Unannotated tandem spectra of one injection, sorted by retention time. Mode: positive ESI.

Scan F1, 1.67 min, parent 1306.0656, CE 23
664.5286,6
666.5264,6
778.4479,40
780.4449,100
782.4417,98
782.5342,4
784.4393,34
786.4379,6
788.4291,6
954.3214,10
956.3190,18
958.3148,11
1014.2755,7

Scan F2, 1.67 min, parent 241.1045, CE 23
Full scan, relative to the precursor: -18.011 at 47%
58.0652,8
68.9807,3
166.0602,12
241.1047,100

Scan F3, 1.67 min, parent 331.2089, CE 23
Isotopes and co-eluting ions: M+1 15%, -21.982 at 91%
205.1786,2
253.1308,10
298.9259,2
300.9598,2
316.9986,4
331.2091,100

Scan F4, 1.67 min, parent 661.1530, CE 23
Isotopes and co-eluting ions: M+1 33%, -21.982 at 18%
194.8880,1
202.0655,2
215.0313,3
237.0749,6
254.8233,2
312.7824,3
427.4113,2
429.1171,2
515.1975,1
529.2751,1
661.1523,100

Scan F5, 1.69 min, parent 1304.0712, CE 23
191.0295,5
776.4523,15
778.4479,60
780.3541,5
780.4450,100
782.4417,42
784.4379,13
786.4391,7
788.4281,5
952.3209,5
954.3224,14
956.3142,13
964.3104,5

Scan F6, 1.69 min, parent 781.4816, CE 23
140.9884,16
256.8211,25
299.2673,18
314.7788,24
372.7391,28
374.7358,27
382.9926,18
430.6969,100
432.6926,94
444.6597,16
485.5323,18
488.6562,56
490.6530,67
546.6144,35
548.6126,63
550.6064,44
606.5685,29
608.5717,27

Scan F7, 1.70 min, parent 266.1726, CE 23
69.9678,1
84.0166,1
91.9964,1
103.1050,1
150.8478,1
266.1727,100

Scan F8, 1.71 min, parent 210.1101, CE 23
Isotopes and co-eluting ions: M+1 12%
136.0835,1
210.1099,100

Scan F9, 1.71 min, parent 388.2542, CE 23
51.0563,91
60.0235,87
69.9455,82
78.9712,84
111.9253,88
123.0678,88
135.1782,85
155.0901,100
208.9563,95

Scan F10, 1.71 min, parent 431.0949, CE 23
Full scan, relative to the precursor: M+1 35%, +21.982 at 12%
54.9342,2
55.9105,2
80.9478,8
82.9446,2
196.8651,4
198.8628,2
241.7470,2
256.8207,4
274.0989,12
297.3676,2
303.8878,2
361.0273,5
431.0939,100

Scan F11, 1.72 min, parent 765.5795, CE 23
136.1189,87
270.0580,93
310.7831,95
333.9114,90
757.7273,100

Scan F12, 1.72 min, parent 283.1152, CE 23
93.1187,2
100.1169,2
120.9191,2
126.9447,2
164.9305,3
265.1046,4
283.1151,100

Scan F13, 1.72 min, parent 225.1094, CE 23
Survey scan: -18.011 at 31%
123.0803,3
150.0647,2
167.0311,5
225.1098,100

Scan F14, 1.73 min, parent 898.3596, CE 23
145.1820,32
191.0296,71
417.9893,33
430.6964,45
432.6935,63
488.6575,76
490.6510,65
546.6149,99
548.6108,100
550.6080,74
606.5708,50
634.8443,35
664.5236,50
675.2230,44
714.9376,37

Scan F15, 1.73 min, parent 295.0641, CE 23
60.0478,18
70.0686,19
122.9915,18
126.1488,19
130.1484,18
165.8571,19
175.9438,18
202.0655,31
237.9756,19
295.0631,100

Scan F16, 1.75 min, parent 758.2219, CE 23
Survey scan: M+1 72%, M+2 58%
149.0451,8
167.0555,10
221.0847,17
225.0431,8
239.0946,18
281.0514,31
295.1040,7
299.0616,100
341.0183,8
344.3738,4
344.9773,4
355.0699,32
359.0285,25
415.0360,45
429.0883,54
503.1065,48
758.2259,10

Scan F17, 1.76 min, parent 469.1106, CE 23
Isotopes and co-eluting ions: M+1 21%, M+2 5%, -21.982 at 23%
106.9922,1
237.0758,2
268.9014,1
348.0021,1
358.8958,1
469.1102,100

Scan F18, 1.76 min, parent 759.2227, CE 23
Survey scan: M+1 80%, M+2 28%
202.0657,15
239.0955,19
281.0513,51
282.0530,29
295.1035,16
299.0612,100
300.0625,68
342.0182,16
355.0714,39
356.0705,35
359.0290,27
360.0297,33
415.0382,34
416.0373,44
429.0884,52
430.0885,44
503.1084,28
504.1087,67

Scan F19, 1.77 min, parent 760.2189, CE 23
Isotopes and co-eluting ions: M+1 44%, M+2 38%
167.0558,28
193.0496,25
281.0515,36
299.0620,100
300.0628,55
301.0601,45
355.0712,42
356.0715,25
357.0679,35
359.0273,35
361.0258,23
416.0369,19
417.0357,53
429.0895,42
430.0900,34
431.0867,72
504.1089,25
505.1068,77

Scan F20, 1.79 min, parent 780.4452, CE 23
196.8659,9
254.8239,22
256.8202,16
314.7797,20
370.7417,14
372.7381,27
374.7360,14
428.6996,27
430.6963,100
432.6933,58
486.6591,15
488.6550,67
490.6527,47
544.6175,9
546.6139,55
548.6111,57
604.5728,20
606.5702,32

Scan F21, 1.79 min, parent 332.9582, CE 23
78.8839,2
104.0205,2
129.9286,2
136.8809,2
182.1290,2
219.2330,2
273.1106,3
276.9862,13
289.1645,2
291.0020,32
309.0135,2
318.9422,9
319.6850,2
332.9583,100

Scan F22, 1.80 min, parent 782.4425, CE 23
198.8625,9
254.8244,14
256.8202,24
258.8186,9
314.7798,20
372.7384,29
374.7350,29
428.7004,14
430.6965,79
432.6934,100
434.6908,20
488.6557,42
490.6519,78
546.6139,26
548.6104,75
550.6086,46
606.5684,36
608.5660,22

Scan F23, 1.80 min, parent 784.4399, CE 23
256.8201,32
258.8180,15
314.7798,17
372.7381,20
374.7357,30
376.7311,17
430.6967,54
432.6934,100
434.6900,69
488.6559,17
490.6524,74
548.6113,55
550.6082,90
552.6051,36
606.5697,18
608.5651,41
610.5623,24
666.5257,12

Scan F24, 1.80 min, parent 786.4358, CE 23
256.8221,25
258.8183,21
316.7774,14
372.7391,14
374.7353,35
376.7311,35
430.6973,26
432.6938,66
434.6913,100
436.6884,30
490.6520,52
548.6110,22
550.6078,67
552.6051,81
608.5680,16
610.5645,35
612.5600,15
668.5239,14

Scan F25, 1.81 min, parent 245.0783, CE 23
171.0052,5
201.0249,12
213.0243,15
231.0349,100
245.0780,51

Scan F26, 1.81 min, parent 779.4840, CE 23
254.8244,43
256.8211,33
261.0452,23
372.7404,27
404.0813,26
428.6997,41
430.6971,100
432.6939,53
437.9392,24
448.1157,25
479.4624,24
486.6584,26
488.6553,70
490.6537,53
546.6133,68
548.6119,72
606.5698,28

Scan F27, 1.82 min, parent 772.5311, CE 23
82.5878,93
95.7132,100
127.3079,94
128.7746,94
143.2944,86
165.5332,89
514.5568,96

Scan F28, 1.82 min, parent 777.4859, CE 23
102.9961,36
141.1661,38
296.2822,38
365.9419,46
392.8858,43
428.6994,79
430.6975,100
488.6576,67
546.6136,92
696.2936,40
758.2934,40

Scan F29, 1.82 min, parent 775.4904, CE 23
139.0080,47
141.1600,45
179.0701,46
276.9285,52
279.9474,46
291.0704,41
428.6992,100
545.5375,47
588.7764,46
614.0869,42
636.2015,43

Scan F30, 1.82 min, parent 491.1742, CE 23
73.9401,20
80.9478,56
196.8656,23
198.8624,25
254.8242,31
256.8206,100
258.8172,32
349.3549,21

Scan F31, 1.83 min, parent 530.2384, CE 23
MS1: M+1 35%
58.9503,10
59.0571,8
134.8798,11
178.8978,9
498.9327,100

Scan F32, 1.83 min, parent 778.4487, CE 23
191.0292,8
196.8650,8
254.8246,23
256.8215,13
312.7825,20
314.7797,12
370.7406,30
372.7387,21
428.7006,76
430.6964,100
430.7302,10
486.6597,35
488.6548,70
544.6169,20
546.6138,75
602.5806,9
604.5724,36
662.5325,16

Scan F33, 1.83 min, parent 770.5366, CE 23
193.0497,100
194.0534,51
314.7844,14
424.8025,19
494.2061,17

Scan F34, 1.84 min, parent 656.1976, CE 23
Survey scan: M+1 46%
191.0291,100
193.9140,61
224.8576,51
227.1465,60
238.9016,55
277.2469,57
305.2701,70
354.0476,67
450.2270,56
501.6736,61

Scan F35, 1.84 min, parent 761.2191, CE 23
167.0546,47
186.8534,46
193.0497,75
282.0517,52
299.0618,100
300.0622,82
301.0593,60
302.0613,57
341.1553,53
356.0703,60
361.0259,63
416.0380,46
430.0912,47
431.0881,61
505.1048,86
506.1059,71
578.1369,50
682.6742,45

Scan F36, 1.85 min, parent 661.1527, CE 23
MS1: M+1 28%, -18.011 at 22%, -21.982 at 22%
189.0347,2
215.0311,2
237.0754,8
254.8240,1
307.8766,2
353.1608,1
370.7399,2
400.1258,2
429.1180,2
490.0421,2
572.9139,2
661.1523,100

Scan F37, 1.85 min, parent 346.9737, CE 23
60.9677,2
75.8742,2
109.8628,2
180.9443,2
198.1360,2
201.0700,2
213.1267,2
262.9698,2
276.9858,3
291.0018,30
294.1690,2
304.9258,2
305.0176,33
309.0121,6
332.9580,9
346.9736,100

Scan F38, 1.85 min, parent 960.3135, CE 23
104.1186,32
122.1542,26
130.9958,25
419.2861,25
432.6923,36
455.3513,29
490.6516,37
524.9070,29
548.6126,72
550.6078,85
608.5653,60
664.5333,29
666.5291,59
667.2603,31
668.5234,100
784.4388,46
786.4300,40

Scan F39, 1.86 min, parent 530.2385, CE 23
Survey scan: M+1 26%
137.9818,6
337.2148,6
381.8617,5
455.0771,6
484.9164,9
498.9332,100
499.9332,18
512.9464,7
525.4758,7

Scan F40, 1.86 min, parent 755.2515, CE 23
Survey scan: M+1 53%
82.0591,26
82.9452,34
160.0648,27
200.2090,32
349.1245,62
385.4281,32
449.2330,27
500.4902,28
517.3840,39
639.1072,100
679.8080,33

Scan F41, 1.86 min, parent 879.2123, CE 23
115.1482,77
150.9613,74
191.0290,100
222.9167,86
384.1078,80

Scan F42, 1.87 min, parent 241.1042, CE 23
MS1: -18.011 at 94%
120.9526,5
166.0601,15
209.1155,6
241.1048,100

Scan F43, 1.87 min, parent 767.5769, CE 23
84.8909,88
88.0765,96
91.8637,90
471.4712,100
503.3988,83
535.0293,86
536.1083,91
665.1390,87

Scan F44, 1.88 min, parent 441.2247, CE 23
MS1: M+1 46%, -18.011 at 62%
67.8945,2
73.0315,2
121.0818,2
217.2617,2
426.9492,11
441.2242,100

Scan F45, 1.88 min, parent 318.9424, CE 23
275.0070,15
287.0062,6
291.0015,6
305.0174,100
318.9422,31

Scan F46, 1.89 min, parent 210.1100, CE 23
91.9234,1
210.1098,100

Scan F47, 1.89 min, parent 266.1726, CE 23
56.9166,1
230.1599,1
266.1724,100

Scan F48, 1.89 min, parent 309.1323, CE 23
80.9479,2
115.9035,1
174.0583,17
177.1028,3
229.9982,1
239.9116,1
249.1095,1
263.1213,4
264.0034,1
290.9109,1
294.9072,1
309.1290,100

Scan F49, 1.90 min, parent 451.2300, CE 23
451.0997,100

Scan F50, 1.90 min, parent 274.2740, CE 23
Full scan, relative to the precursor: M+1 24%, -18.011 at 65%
260.9910,2
274.2739,100

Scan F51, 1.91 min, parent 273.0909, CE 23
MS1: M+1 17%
51.0182,1
67.9144,1
126.8501,1
159.9638,1
190.8905,1
231.8145,1
260.9913,4
273.0910,100

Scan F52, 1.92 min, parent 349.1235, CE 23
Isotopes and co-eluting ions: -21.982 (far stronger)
62.9818,11
82.0376,2
117.8407,2
120.9024,2
158.9665,4
189.0496,44
224.0376,2
233.0400,13
289.1024,36
292.9996,3
307.0148,3
349.1232,100

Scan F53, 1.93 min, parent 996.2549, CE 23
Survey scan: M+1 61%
191.0296,19
193.0494,100
194.0535,32
237.0756,59
238.0788,24
385.0929,66
386.0954,48
429.1192,45
430.1221,38
577.1351,39
578.1389,51
622.1639,35
690.6514,16
769.1788,26
770.1801,85
814.2095,34
918.2003,17
962.2222,98

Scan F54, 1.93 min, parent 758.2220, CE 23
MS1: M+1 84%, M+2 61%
149.0447,8
167.0553,7
221.0848,14
225.0431,7
239.0953,17
281.0508,30
295.1033,7
299.0617,100
341.0187,10
349.1230,5
355.0700,39
359.0286,33
415.0365,41
429.0886,59
503.1071,52
659.0962,4

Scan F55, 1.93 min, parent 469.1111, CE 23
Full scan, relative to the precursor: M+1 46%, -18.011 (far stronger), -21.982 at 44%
115.9662,3
118.9958,2
237.0769,3
399.9279,2
455.8782,2
469.1101,100

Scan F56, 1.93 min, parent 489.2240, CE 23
80.9478,4
105.9774,2
254.8228,7
256.8199,8
406.8421,3
456.8857,5
489.2233,100

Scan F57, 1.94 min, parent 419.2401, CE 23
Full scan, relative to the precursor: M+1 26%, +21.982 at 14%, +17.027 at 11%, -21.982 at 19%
419.2403,100

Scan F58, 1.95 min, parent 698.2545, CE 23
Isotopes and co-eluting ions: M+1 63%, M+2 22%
81.0737,39
112.8568,40
221.0846,100
229.8212,44
235.1793,46
239.0952,84
273.0902,42
295.1036,95
349.1239,83
369.1216,100
449.5062,47

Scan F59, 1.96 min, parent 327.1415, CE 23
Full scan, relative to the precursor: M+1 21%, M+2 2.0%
271.0786,1
327.1412,100

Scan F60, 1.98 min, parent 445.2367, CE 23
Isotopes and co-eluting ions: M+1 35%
76.0297,1
96.8671,1
109.0926,1
359.0285,2
445.2368,100

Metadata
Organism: Homo sapiens
Acquired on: Thermo Orbitrap Exploris 240
Preparation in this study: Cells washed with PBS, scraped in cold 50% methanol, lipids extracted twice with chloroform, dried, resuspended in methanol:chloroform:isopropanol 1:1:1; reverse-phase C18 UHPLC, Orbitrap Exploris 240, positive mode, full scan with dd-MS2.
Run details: material: cultured fibroblast cells; time: 48 hours post infection; treatment: HCMV infection (TB40/E-GFP); strain: HFF-hTERT fibroblasts
Title: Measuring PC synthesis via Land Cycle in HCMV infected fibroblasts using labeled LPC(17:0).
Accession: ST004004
